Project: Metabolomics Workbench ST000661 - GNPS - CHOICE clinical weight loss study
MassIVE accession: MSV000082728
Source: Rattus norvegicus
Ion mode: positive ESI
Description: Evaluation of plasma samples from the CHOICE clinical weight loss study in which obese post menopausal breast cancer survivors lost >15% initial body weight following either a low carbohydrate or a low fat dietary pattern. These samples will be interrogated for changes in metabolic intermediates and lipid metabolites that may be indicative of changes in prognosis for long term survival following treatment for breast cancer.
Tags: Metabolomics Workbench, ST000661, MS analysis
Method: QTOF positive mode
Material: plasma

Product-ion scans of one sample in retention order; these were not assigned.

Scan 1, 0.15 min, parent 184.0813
82.999 100
124.025 76
101.009 54
143.056 45
111.004 32
184.079 12
59.063 11
166.087 9
142.100 5
101.951 5
143.018 4
142.090 4

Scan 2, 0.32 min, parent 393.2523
149.023 100
167.034 10
195.037 10
115.076 6
71.088 5
376.261 5
279.160 5
232.982 4
374.938 4

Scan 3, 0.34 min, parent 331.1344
331.133 100
254.117 56
313.120 30
314.123 28
239.118 27
231.111 24
253.095 18
296.117 17
285.124 15
313.083 15
267.077 15
271.110 15
299.139 14
269.092 14
314.158 13
225.096 12
239.088 12
243.113 10
236.110 9
282.114 9
224.108 9
295.108 9
287.162 8
272.120 8
226.108 8
268.103 8
198.093 8
253.131 8

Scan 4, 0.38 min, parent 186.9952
104.993 100
112.897 70
186.995 29

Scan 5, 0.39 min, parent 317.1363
136.941 100
218.944 37
234.918 18

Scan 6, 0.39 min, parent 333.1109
136.941 100
234.918 44

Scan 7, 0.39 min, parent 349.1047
168.950 100
304.906 66
331.051 54
136.942 48
108.946 46
166.950 32
267.118 31
152.931 27
305.022 22
261.045 20
152.955 19
251.036 15
251.050 15
215.033 14
288.967 11
272.826 10
138.936 7
138.946 7
187.018 4

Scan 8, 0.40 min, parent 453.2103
453.214 100
355.073 47
353.067 14
371.070 13
270.945 10
272.943 6
354.898 5
355.124 5
136.943 5
376.047 5
138.938 5
257.007 4
114.895 4
393.091 3
294.872 3
112.896 3
435.062 3
393.070 2
371.097 2
370.914 2
371.090 2
172.905 2

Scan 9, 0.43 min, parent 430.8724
234.918 100
136.941 97
332.896 65
430.873 9

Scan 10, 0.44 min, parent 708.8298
610.853 100
512.874 95
332.895 69
708.832 58
234.919 56
414.899 51
316.924 49
136.940 30
528.852 18
218.943 17
430.877 11
176.875 6
626.823 5
414.815 4

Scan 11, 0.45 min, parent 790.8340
790.839 100
594.879 87
316.922 72
610.850 69
512.877 63
496.903 61
414.899 53
332.895 52
692.862 34
234.917 30
136.942 22
218.943 21
692.931 11
176.878 11
430.881 10
528.847 9
398.922 9
496.766 8
692.782 8
300.950 7
594.816 6
340.882 5
690.834 4
414.956 4
334.906 4
496.971 4

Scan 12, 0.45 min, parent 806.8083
610.857 100
512.875 72
332.894 70
806.815 68
414.900 43
626.833 42
316.922 41
528.850 34
708.831 27
234.917 27
708.898 15
430.871 12
176.877 11
136.942 10
610.769 8
414.762 6
414.925 5
746.833 5
218.946 4
528.911 4
